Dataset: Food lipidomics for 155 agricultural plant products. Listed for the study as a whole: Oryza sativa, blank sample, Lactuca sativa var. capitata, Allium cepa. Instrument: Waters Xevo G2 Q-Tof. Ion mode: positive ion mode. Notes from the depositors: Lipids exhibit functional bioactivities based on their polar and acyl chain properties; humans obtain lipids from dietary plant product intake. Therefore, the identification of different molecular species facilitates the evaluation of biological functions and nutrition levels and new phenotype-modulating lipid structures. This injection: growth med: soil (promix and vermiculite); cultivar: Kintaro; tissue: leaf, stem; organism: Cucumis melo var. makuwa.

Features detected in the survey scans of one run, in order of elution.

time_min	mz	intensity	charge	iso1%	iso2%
10.02	1428.961	3.7e2	-	-	-
10.02	111.091	1.3e3	-	-	-
10.03	872.566	1.1e3	-	-	-
10.03	171.146	8.3e2	-	-	-
10.03	125.108	6.0e2	-	-	-
10.03	710.475	5.1e2	-	-	-
10.03	754.723	4.1e2	-	-	-
10.03	279.154	3.9e2	-	-	-
10.03	155.121	3.8e2	-	-	-
10.03	691.508	3.7e2	-	-	-
10.03	151.126	3.9e2	-	-	-
10.03	756.576	3.8e2	-	-	-
10.04	170.131	1.3e3	-	-	-
10.04	537.443	4.4e2	-	-	-
10.04	139.127	3.8e2	-	-	-
10.05	690.499	6.7e2	-	-	-
10.05	142.117	3.8e2	-	-	-
10.05	392.293	4.4e2	-	-	-
10.06	545.510	5.7e2	-	-	-
10.06	713.470	3.6e2	-	-	-
10.06	873.596	4.9e2	-	-	-
10.06	768.738	3.9e2	-	-	-
10.06	170.128	1.5e3	-	-	-
10.07	149.931	1.6e3	-	-	-
10.07	183.148	7.5e2	-	-	-
10.07	190.958	1.0e3	-	-	-
10.07	155.118	7.7e2	-	-	-
10.07	716.527	6.6e2	-	-	-
10.07	545.501	5.8e2	-	-	-
10.07	756.555	5.6e2	-	-	-
10.07	780.553	4.1e2	-	-	-
10.08	690.481	5.5e2	-	-	-
10.08	156.135	4.0e2	-	-	-
10.08	1428.979	3.8e2	-	-	-
10.08	118.088	3.7e2	-	-	-
10.08	427.381	4.8e2	-	-	-
10.08	151.118	4.4e2	-	-	-
10.08	546.506	4.3e2	-	-	-
10.09	142.124	4.2e2	-	-	-
10.09	199.169	3.7e2	-	-	-
10.09	893.549	7.7e2	-	-	-
10.09	128.110	7.5e2	-	-	-
10.09	958.876	6.5e2	-	-	-
10.09	888.840	3.5e2	-	-	-
10.10	893.532	9.8e2	-	-	-
10.10	690.516	6.9e2	-	-	-
10.10	959.891	6.5e2	-	-	-
10.10	219.172	3.4e2	-	-	-
10.10	149.021	1.1e3	-	-	-
10.10	892.541	4.4e2	-	-	-
10.11	958.887	6.6e2	-	-	-
10.11	872.579	6.1e2	-	-	-
10.11	825.771	4.4e2	-	-	-
10.11	128.107	1.1e3	-	-	-
10.11	301.215	5.7e2	-	-	-
10.11	156.139	3.5e2	-	-	-
10.12	183.151	7.6e2	-	-	-
10.12	171.151	5.8e2	-	-	-
10.12	158.154	4.0e2	-	-	-
10.13	536.434	7.7e2	-	-	-
10.13	894.543	6.1e2	-	-	-
10.13	1035.946	3.9e2	-	-	-
10.14	688.493	1.0e3	-	-	-
10.14	714.494	6.0e2	-	-	-
10.14	537.435	6.0e2	-	-	-
10.15	536.439	8.8e2	-	-	-
10.15	129.103	6.0e2	-	-	-
10.15	171.141	4.2e2	-	-	-
10.15	142.121	3.9e2	-	-	-
10.15	1000.925	4.6e2	-	-	-
10.15	338.343	4.4e2	-	-	-
10.15	279.159	4.2e2	-	-	-
10.15	713.487	3.3e2	2	73	-
10.16	985.899	5.0e2	-	-	-
10.16	895.547	3.4e2	-	-	-
10.17	392.280	5.9e2	-	-	-
10.17	758.556	4.5e2	-	-	-
10.17	984.874	3.6e2	-	-	-
10.17	129.100	7.5e2	-	-	-
10.17	427.385	6.5e2	-	-	-
10.18	142.126	4.3e2	-	-	-
10.18	908.847	3.4e2	-	-	-
10.18	170.130	1.5e3	-	-	-
10.18	183.146	9.7e2	-	-	-
10.18	909.861	4.0e2	-	-	-
10.19	872.567	1.3e3	-	-	-
10.19	188.958	1.1e3	-	-	-
10.19	279.163	3.8e2	-	-	-
10.19	167.035	3.4e2	-	-	-
10.20	171.152	5.2e2	-	-	-
10.20	691.510	5.1e2	-	-	-
10.20	894.525	4.2e2	-	-	-
10.20	427.374	6.6e2	-	-	-
10.20	921.878	4.0e2	-	-	-
10.20	1049.917	1.6e3	-	-	-
10.20	190.957	9.6e2	-	-	-
10.20	139.122	6.8e2	-	-	-
10.20	894.549	5.9e2	-	-	-
10.20	716.526	5.5e2	-	-	-
10.20	338.338	5.0e2	-	-	-
10.20	884.855	3.9e2	-	-	-
10.21	241.207	3.5e2	-	-	-
10.21	167.029	3.3e2	-	-	-
10.21	147.934	1.2e3	-	-	-
10.21	149.024	1.1e3	-	-	-
10.21	1089.936	7.4e2	-	-	-
10.21	171.147	4.2e2	-	-	-
10.21	139.127	4.1e2	-	-	-
10.21	537.443	4.0e2	-	-	-
10.22	892.530	6.1e2	-	-	-
10.22	909.879	4.8e2	-	-	-
10.22	714.511	3.6e2	-	-	-
10.22	1051.902	3.5e2	-	-	-
10.22	199.166	3.4e2	-	-	-
10.23	536.441	9.9e2	-	-	-
10.23	710.473	7.7e2	-	-	-
10.23	279.158	4.4e2	-	-	-
10.23	151.123	6.7e2	-	-	-
10.23	1091.942	4.9e2	-	-	-
10.23	908.843	3.3e2	-	-	-
10.23	118.084	8.1e2	-	-	-
10.23	872.578	8.0e2	-	-	-
10.23	909.850	3.7e2	-	-	-
10.24	536.436	1.1e3	-	-	-
10.24	893.535	8.0e2	-	-	-
10.24	1090.913	4.9e2	-	-	-
10.24	756.558	4.8e2	-	-	-
10.24	167.034	4.2e2	-	-	-
10.24	690.503	7.0e2	-	-	-
10.24	199.171	4.2e2	-	-	-
10.24	950.910	3.3e2	-	-	-
10.25	908.872	6.0e2	-	-	-
10.25	301.220	5.4e2	-	-	-
10.25	183.151	5.0e2	-	-	-
10.25	1018.942	3.9e2	-	-	-
10.25	1090.953	6.3e2	-	-	-
10.25	309.226	5.7e2	-	-	-
10.25	873.568	4.1e2	-	-	-
10.26	977.893	9.3e2	-	-	-
10.26	1089.925	6.5e2	1	109	-
10.26	710.465	4.6e2	-	-	-
10.26	713.499	3.5e2	-	-	-
10.26	1050.903	7.5e2	-	-	-
10.26	1574.407	7.4e2	-	-	-
10.27	908.855	5.8e2	-	-	-
10.27	909.831	4.3e2	-	-	-
10.27	978.911	3.8e2	-	-	-
10.27	976.883	1.2e3	-	-	-
10.27	207.160	4.0e2	-	-	-
10.27	155.109	3.7e2	-	-	-
10.28	169.137	1.1e3	-	-	-
10.28	183.146	9.5e2	-	-	-
10.28	1010.900	8.2e2	-	-	-
10.28	756.556	5.5e2	-	-	-
10.28	886.837	4.0e2	-	-	-
10.28	747.598	3.6e2	-	-	-
10.28	427.368	1.3e3	-	-	-
10.28	907.520	3.3e2	-	-	-
10.29	1573.425	1.1e3	-	-	-
10.29	1091.956	5.8e2	-	-	-
10.29	935.858	3.3e2	-	-	-
10.29	1576.429	8.5e2	1	46	-
10.29	711.458	3.8e2	-	-	-
10.29	716.524	3.5e2	-	-	-
10.29	977.859	3.4e2	1	50	-
10.30	114.092	1.1e3	-	-	-
10.30	156.141	7.9e2	-	-	-
10.30	934.892	4.8e2	-	-	-
10.31	125.108	9.1e2	-	-	-
10.31	1573.474	6.9e2	-	-	-
10.31	714.520	3.8e2	-	-	-
10.31	892.510	3.7e2	-	-	-
10.31	1575.425	1.1e3	-	-	-
10.31	1090.962	7.4e2	-	-	-
10.31	872.579	7.1e2	-	-	-
10.31	1018.898	4.9e2	-	-	-
10.31	142.120	4.5e2	-	-	-
10.31	301.219	3.3e2	-	-	-
10.31	183.142	9.4e2	-	-	-
10.32	1577.410	6.3e2	-	-	-
10.32	1576.495	4.0e2	-	-	-
10.32	908.872	3.8e2	-	-	-
10.33	149.934	7.2e2	-	-	-
10.33	137.107	5.2e2	-	-	-
10.33	695.458	3.8e2	-	-	-
10.33	893.517	4.8e2	-	-	-
10.33	714.506	4.3e2	-	-	-
10.34	251.186	3.7e2	-	-	-
10.34	142.125	5.9e2	-	-	-
10.35	171.149	5.4e2	-	-	-
10.35	279.159	4.4e2	-	-	-
10.35	756.539	5.1e2	-	-	-
10.35	199.174	3.7e2	-	-	-
10.36	128.105	7.8e2	-	-	-
10.36	1048.917	5.8e2	-	-	-
10.36	207.164	4.7e2	-	-	-
10.36	171.143	4.0e2	-	-	-
10.36	188.959	9.8e2	-	-	-
10.36	1573.441	6.6e2	-	-	-
10.36	137.108	3.7e2	-	-	-
10.37	183.150	7.1e2	-	-	-
10.37	1573.409	5.3e2	-	-	-
10.37	392.287	4.7e2	-	-	-
10.37	118.086	4.2e2	-	-	-
10.37	535.422	4.2e2	-	-	-
10.38	895.536	3.5e2	-	-	-
10.38	960.889	4.8e2	-	-	-
10.38	711.472	3.6e2	-	-	-
10.39	199.167	4.1e2	-	-	-
10.39	873.590	3.9e2	-	-	-
10.39	714.489	3.5e2	-	-	-
10.39	756.569	3.3e2	-	-	-
10.39	139.116	4.8e2	-	-	-
10.40	536.432	9.9e2	-	-	-
10.40	139.123	5.8e2	-	-	-
10.40	960.909	4.7e2	-	-	-
10.41	167.031	5.7e2	-	-	-
10.41	155.118	7.4e2	-	-	-
10.41	427.371	6.2e2	-	-	-
10.41	689.478	4.6e2	-	-	-
10.42	893.536	1.0e3	-	-	-
10.42	128.108	9.9e2	-	-	-
10.42	922.870	5.9e2	-	-	-
10.42	219.176	4.1e2	-	-	-
10.42	338.338	5.5e2	-	-	-
10.42	693.444	5.0e2	-	-	-
10.42	712.480	4.1e2	-	-	-
10.42	436.338	3.4e2	-	-	-
10.43	961.872	4.2e2	1	47	-
10.43	926.864	1.3e3	-	-	-
10.43	301.214	5.7e2	-	-	-
10.43	894.541	5.3e2	-	-	-
10.43	758.569	3.6e2	-	-	-
10.43	149.932	1.1e3	-	-	-
10.43	688.484	1.1e3	-	-	-
10.43	427.384	5.5e2	-	-	-
10.43	158.155	4.1e2	-	-	-
10.43	1002.943	3.7e2	-	-	-
10.44	129.104	5.0e2	-	-	-
10.44	427.367	4.1e2	-	-	-
10.44	171.153	7.1e2	-	-	-
10.44	690.509	5.8e2	-	-	-
10.45	156.140	3.4e2	-	-	-
10.45	962.901	3.4e2	-	-	-
10.45	756.550	5.3e2	-	-	-
10.45	279.159	3.9e2	-	-	-
10.46	536.439	1.3e3	-	-	-
10.46	170.127	1.2e3	-	-	-
10.46	147.932	1.1e3	-	-	-
10.46	149.023	9.6e2	-	-	-
10.46	690.499	6.5e2	-	-	-
10.46	960.900	3.7e2	-	-	-
10.46	712.494	9.1e2	-	-	-
10.46	968.917	5.9e2	-	-	-
10.46	960.864	5.0e2	-	-	-
10.46	713.479	4.2e2	-	-	-
10.46	871.564	1.5e3	-	-	-
10.46	887.821	6.5e2	-	-	-
10.46	893.515	5.5e2	-	-	-
10.46	968.898	5.1e2	-	-	-
10.47	927.864	1.6e3	-	-	-
10.47	190.954	6.2e2	-	-	-
10.47	892.527	3.8e2	-	-	-
10.47	967.898	3.6e2	-	-	-
10.47	207.158	3.6e2	-	-	-
10.47	142.122	4.5e2	-	-	-
10.48	928.880	8.6e2	-	-	-
10.48	167.039	3.6e2	-	-	-
10.49	716.519	3.3e2	-	-	-
10.49	886.840	1.2e3	-	-	-
10.49	894.527	4.9e2	-	-	-
10.49	689.496	4.2e2	-	-	-
10.49	139.123	4.2e2	-	-	-
10.50	151.124	1.0e3	-	-	-
10.50	691.505	3.5e2	-	-	-
10.50	756.544	3.5e2	-	-	-
10.51	536.447	5.6e2	-	-	-
10.51	156.138	3.9e2	-	-	-
10.51	279.154	3.4e2	-	-	-
10.52	871.577	1.3e3	-	-	-
10.52	338.342	5.3e2	-	-	-
10.52	912.857	4.4e2	1	77	-
10.52	873.571	3.4e2	-	-	-
10.52	171.150	3.9e2	-	-	-
10.53	714.495	6.3e2	1	23	-
10.53	301.216	4.3e2	-	-	-
10.53	758.569	3.9e2	-	-	-
10.53	427.376	5.5e2	-	-	-
10.53	710.471	4.8e2	-	-	-
10.53	156.142	3.7e2	-	-	-
10.54	142.122	5.3e2	-	-	-
10.54	914.853	3.8e2	-	-	-
10.54	912.842	6.9e2	-	-	-
10.55	713.488	4.4e2	-	-	-
10.55	450.354	4.4e2	1	33	-
10.55	923.879	5.8e2	-	-	-
10.55	450.367	4.9e2	-	-	-
10.57	139.125	4.6e2	-	-	-
10.57	688.490	1.1e3	-	-	-
10.58	151.122	6.1e2	-	-	-
10.58	129.107	4.3e2	-	-	-
10.58	188.959	8.3e2	-	-	-
10.58	986.903	4.8e2	-	-	-
10.58	756.557	4.5e2	-	-	-
10.58	170.155	3.5e2	-	-	-
10.59	894.553	5.2e2	-	-	-
10.59	537.442	3.8e2	-	-	-
10.59	872.562	6.9e2	1	41	-
10.60	301.221	5.0e2	-	-	-
10.60	450.361	3.4e2	-	-	-
10.61	128.109	1.0e3	-	-	-
10.61	392.286	7.4e2	-	-	-
10.61	689.494	4.7e2	-	-	-
10.61	979.897	6.9e2	-	-	-
10.61	125.110	5.6e2	-	-	-
10.62	536.435	9.9e2	-	-	-
10.62	409.382	3.6e2	-	-	-
10.63	689.505	4.1e2	-	-	-
10.63	167.039	6.1e2	-	-	-
10.63	756.542	4.4e2	-	-	-
10.63	183.155	4.1e2	-	-	-
10.63	907.526	3.7e2	-	-	-
10.64	892.523	4.5e2	-	-	-
10.64	671.464	3.5e2	-	-	-
10.64	894.542	6.5e2	-	-	-
10.64	871.565	1.3e3	-	-	-
10.65	190.962	7.0e2	-	-	-
10.65	714.501	3.9e2	-	-	-
10.65	690.509	6.1e2	-	-	-
10.65	171.150	5.0e2	-	-	-
10.65	151.125	4.7e2	-	-	-
10.65	1056.767	4.4e2	-	-	-
10.65	936.856	4.2e2	-	-	-
10.66	149.021	6.7e2	-	-	-
10.66	427.376	5.7e2	-	-	-
10.66	980.901	3.3e2	-	-	-
10.66	199.168	5.5e2	-	-	-
10.66	151.119	4.6e2	-	-	-
10.66	157.138	4.4e2	-	-	-
10.66	871.603	4.1e2	-	-	-
10.66	171.157	3.5e2	-	-	-
10.67	968.896	1.0e3	-	-	-
10.67	125.111	6.8e2	-	-	-
10.67	1007.928	5.8e2	-	-	-
10.67	537.442	5.1e2	-	-	-
10.68	1008.947	6.7e2	-	-	-
10.68	894.558	4.1e2	-	-	-
10.68	688.480	1.3e3	-	-	-
10.68	137.111	4.2e2	-	-	-
10.68	872.575	7.7e2	-	-	-
10.68	954.916	3.5e2	-	-	-
10.69	1009.938	7.3e2	-	-	-
10.69	937.882	5.7e2	-	-	-
10.69	171.153	4.5e2	-	-	-
10.69	156.139	3.6e2	-	-	-
10.69	912.875	1.6e3	-	-	-
10.69	1009.955	6.3e2	-	-	-
10.70	716.516	3.8e2	-	-	-
10.70	912.866	1.1e3	-	-	-
10.70	155.120	6.5e2	-	-	-
10.70	893.522	4.2e2	-	-	-
10.70	689.510	3.4e2	-	-	-
10.71	536.428	7.2e2	-	-	-
10.71	409.387	4.7e2	-	-	-
10.71	1057.753	4.1e2	-	-	-
10.71	251.188	3.8e2	-	-	-
10.71	147.933	1.3e3	-	-	-
10.71	913.892	4.4e2	-	-	-
10.71	158.153	3.9e2	-	-	-
10.71	419.311	3.8e2	-	-	-
10.72	125.108	6.7e2	-	-	-
10.72	712.485	5.8e2	-	-	-
10.72	936.883	5.0e2	-	-	-
10.72	151.125	3.6e2	-	-	-
10.73	450.355	3.3e2	-	-	-
10.73	536.438	6.6e2	-	-	-
10.73	427.371	5.8e2	-	-	-
10.73	693.471	4.5e2	-	-	-
10.74	409.379	4.0e2	-	-	-
10.74	338.342	3.4e2	-	-	-
10.74	689.498	5.1e2	-	-	-
10.74	219.176	4.4e2	-	-	-
10.74	954.904	3.6e2	-	-	-
10.75	756.531	6.3e2	-	-	-
10.75	151.123	4.8e2	-	-	-
10.75	171.144	4.1e2	-	-	-
10.75	937.896	9.3e2	-	-	-
10.75	872.560	5.7e2	-	-	-
10.75	936.896	5.2e2	-	-	-
10.75	301.219	5.0e2	-	-	-
10.75	190.962	4.6e2	-	-	-
10.75	968.923	3.5e2	-	-	-
10.76	392.282	5.2e2	-	-	-
10.76	693.439	4.8e2	-	-	-
10.76	710.474	3.4e2	1	41	-
10.76	183.142	5.7e2	-	-	-
10.76	156.142	3.8e2	-	-	-
10.77	427.383	5.7e2	-	-	-
10.77	151.127	4.7e2	-	-	-
10.77	537.443	4.5e2	-	-	-
